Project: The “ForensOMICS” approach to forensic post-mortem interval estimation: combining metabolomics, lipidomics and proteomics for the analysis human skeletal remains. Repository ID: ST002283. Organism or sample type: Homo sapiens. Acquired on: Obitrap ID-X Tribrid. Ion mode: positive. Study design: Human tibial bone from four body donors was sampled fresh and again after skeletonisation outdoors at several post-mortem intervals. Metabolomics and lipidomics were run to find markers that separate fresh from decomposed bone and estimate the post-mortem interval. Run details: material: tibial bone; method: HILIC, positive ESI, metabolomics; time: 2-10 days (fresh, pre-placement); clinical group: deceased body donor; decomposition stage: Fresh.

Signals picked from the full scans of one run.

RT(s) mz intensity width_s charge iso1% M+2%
41 596.7105 1.3e5 2 - - -
41 568.3985 1.2e5 5 - - -
41 771.0482 1.2e5 2 - - -
41 192.1377 1.0e5 26 - - -
41 636.4437 1.0e5 4 - - -
41 536.4019 9.5e4 3 - - -
41 217.1043 9.4e4 4 - - -
41 583.4081 9.3e4 7 - - -
41 924.1372 8.9e4 2 - - -
41 479.3083 8.6e4 24 - - -
41 865.5925 8.1e4 2 1 41 -
41 841.5211 8.0e4 3 - - -
41 797.9968 7.9e4 8 - - -
41 523.6684 7.7e4 9 - - -
41 408.3674 7.6e4 3 - - -
41 713.0075 6.9e4 3 - - -
41 305.1560 6.6e4 5 - - -
41 430.2637 6.5e4 5 - - -
41 392.7479 6.1e4 2 - - -
41 672.4085 6.0e4 3 - - -
41 627.4347 5.8e4 2 - - -
41 612.4247 5.8e4 3 - - -
41 445.7890 5.7e4 3 - - -
41 578.7453 5.4e4 11 - - -
41 864.0355 5.1e4 6 - - -
41 668.9818 5.1e4 10 - - -
41 554.7254 4.7e4 4 - - -
41 423.7761 4.7e4 24 - - -
41 622.7715 4.6e4 3 - - -
41 702.2107 4.6e4 9 1 51 -
42 598.4181 4.8e4 11 - - -
42 173.4580 9.9e4 2 - - -
43 665.7950 6.0e4 8 - - -
51 754.4727 4.2e4 10 - - -
52 775.9841 9.2e4 4 - - -
52 815.0753 6.9e4 4 - - -
52 837.0885 5.4e4 10 - - -
52 489.8146 5.2e4 7 - - -
52 284.1777 4.4e4 4 - - -
52 655.0781 4.4e4 7 - - -
52 776.4839 4.2e4 10 - - -
53 581.7008 1.2e5 4 - - -
53 583.7427 4.9e4 4 - - -
53 866.0956 4.8e4 4 2 59 -
53 173.4588 2.0e5 3 - - -
53 753.4694 1.5e5 9 - - -
53 843.5810 1.1e5 3 2 61 -
53 800.5580 9.3e4 5 - - -
53 819.5087 8.6e4 6 1 39 -
53 598.0840 8.5e4 8 - - -
53 569.0675 8.4e4 4 - - -
53 494.3179 8.3e4 2 - - -
53 370.7352 7.9e4 4 - - -
53 572.9322 7.4e4 9 - - -
53 713.0077 6.8e4 3 - - -
53 626.3954 6.7e4 4 - - -
53 651.1194 6.3e4 7 - - -
53 641.7757 6.3e4 6 - - -
53 710.4467 5.9e4 3 - - -
53 887.6081 4.5e4 5 - - -
53 379.2486 4.2e4 10 - - -
55 640.4021 5.8e4 7 - - -
56 861.6676 9.6e4 11 - - -
56 880.6127 7.3e4 3 - - -
56 464.6329 4.8e4 9 - - -
57 626.0620 7.5e4 3 - - -
57 240.1798 4.6e4 6 - - -
58 173.4607 2.1e5 3 - - -
58 779.0461 4.2e4 14 - - -
59 578.7454 6.1e4 3 - - -
59 946.1509 4.4e4 10 - - -
61 607.4564 4.6e4 11 - - -
63 372.2588 8.3e4 17 - - -
63 673.4947 6.2e4 13 - - -
63 422.3834 4.4e4 14 - - -
63 583.7425 4.3e4 4 - - -
63 466.4092 4.2e4 22 - - -
64 173.4589 1.3e5 3 - - -
64 328.2320 1.1e5 10 - - -
64 709.5132 1.0e5 11 - - -
64 923.6350 7.6e4 3 - - -
64 416.2849 6.1e4 14 - - -
64 732.4593 6.0e4 2 - - -
64 688.4328 5.9e4 28 - - -
64 666.1288 5.6e4 10 - - -
64 945.6489 5.3e4 6 - - -
64 761.5463 5.3e4 3 - - -
64 739.5346 5.1e4 9 - - -
64 815.0755 4.8e4 22 - - -
64 651.4826 4.6e4 15 2 78 -
64 492.3758 4.5e4 6 - - -
64 837.0882 4.3e4 9 - - -
64 717.5203 4.3e4 5 2 110 -
64 651.7881 4.2e4 12 - - -
64 214.2522 4.2e4 6 - - -
65 173.4618 1.3e5 5 - - -
69 708.5095 1.7e5 17 - - -
69 284.2059 9.4e4 17 - - -
69 629.4691 6.4e4 5 - - -
69 479.6427 6.0e4 3 - - -
69 673.9967 5.5e4 6 - - -
69 754.4730 5.3e4 5 - - -
69 582.5916 5.2e4 17 - - -
69 460.3110 4.8e4 23 - - -
69 936.5657 4.5e4 4 - - -
69 342.2114 4.4e4 11 - - -
69 740.0359 4.3e4 13 - - -
69 510.4350 4.2e4 10 - - -
69 364.3414 4.2e4 5 - - -
74 173.4602 1.9e5 3 - - -
74 753.9708 1.3e5 6 - - -
74 797.9967 8.6e4 2 - - -
74 863.5344 5.2e4 6 - - -
74 680.8049 4.5e4 9 - - -
80 173.4614 1.3e5 5 - - -
80 621.8928 1.2e5 6 - - -
80 640.4015 7.5e4 2 - - -
80 550.9188 7.4e4 5 - - -
80 611.7205 5.5e4 5 - - -
80 717.5202 5.0e4 8 - - -
80 139.1225 4.9e4 15 - - -
88 643.4045 2.0e5 5 - - -
88 687.9326 1.5e5 3 - - -
88 622.4394 1.0e5 3 - - -
88 771.0495 9.2e4 3 - - -
88 732.4592 7.3e4 6 - - -
88 538.3438 6.9e4 7 - - -
88 567.6947 6.7e4 5 - - -
88 594.9451 6.7e4 6 - - -
88 865.5951 6.4e4 3 - - -
88 924.1371 6.3e4 5 - - -
88 800.5582 6.1e4 5 - - -
88 655.0786 4.9e4 4 - - -
88 798.4989 4.7e4 3 - - -
88 644.4565 4.6e4 11 - - -
88 910.1207 4.4e4 2 - - -
88 651.7884 4.3e4 6 - - -
88 492.3764 4.3e4 12 - - -
95 393.2093 4.2e4 3 - - -
95 173.4623 1.2e5 2 - - -
96 776.2295 5.6e4 5 - - -
97 792.6031 3.1e5 5 1 47 21
97 832.2379 1.9e5 5 1 76 60
97 736.5405 1.7e5 8 1 64 -
97 906.2564 1.1e5 5 1 91 76
97 980.2753 1.1e5 5 1 98 -
97 694.4937 8.4e4 5 - - -
97 707.4921 7.8e4 5 - - -
97 709.3785 6.7e4 6 - - -
97 764.5696 6.4e4 5 - - -
97 556.4042 5.2e4 5 - - -
97 701.5230 4.5e4 3 - - -
97 644.4899 2.3e5 5 - - -
97 950.6332 4.9e4 3 - - -
98 631.4945 1.1e5 5 1 38 -
98 750.5198 1.1e5 6 1 40 -
98 701.4078 1.0e5 5 - - -
98 898.1657 6.5e4 5 - - -
98 651.1196 6.3e4 5 - - -
98 983.2740 5.6e4 5 - - -
98 204.1375 5.4e4 4 - - -
98 702.2120 5.1e4 4 - - -
98 149.2130 4.7e4 3 - - -
98 165.8654 4.6e4 5 - - -
98 890.7766 4.2e4 4 - - -
98 706.4929 8.5e4 5 - - -
98 628.1928 8.5e4 5 - - -
98 624.4155 5.2e4 5 - - -
98 149.3245 5.1e4 3 - - -
98 170.1223 4.6e4 4 - - -
99 607.3892 1.1e5 5 - - -
99 634.1380 6.5e4 3 - - -
100 425.2137 1.4e5 2 - - -
100 478.4097 1.2e5 8 - - -
100 916.7915 4.8e4 6 - - -
100 473.3169 2.2e5 5 - - -
100 682.5807 1.8e5 3 - - -
100 638.5185 1.7e5 5 - - -
100 536.4872 1.4e5 6 - - -
100 902.7133 8.3e4 3 - - -
100 371.3151 7.5e4 3 - - -
101 522.4716 3.1e5 4 1 31 -
101 742.5652 3.1e5 4 1 46 -
101 520.3539 3.0e5 2 - - -
101 786.5910 2.9e5 5 1 35 -
101 682.5445 2.9e5 3 1 30 -
101 770.6337 2.8e5 3 1 35 -
101 499.3961 2.8e5 4 1 27 -
101 543.4219 2.6e5 3 - - -
101 726.6073 2.6e5 3 1 36 -
101 698.5399 2.6e5 4 1 27 -
101 830.6168 2.6e5 5 1 45 -
101 654.5144 2.6e5 5 1 41 -
101 888.6960 2.4e5 5 1 50 -
101 403.2322 2.4e5 5 - - -
101 814.6600 2.3e5 4 1 43 -
101 389.3622 2.3e5 5 - - -
101 587.4430 2.0e5 8 1 35 -
101 610.4877 2.0e5 4 1 36 -
101 478.4457 2.0e5 3 - - -
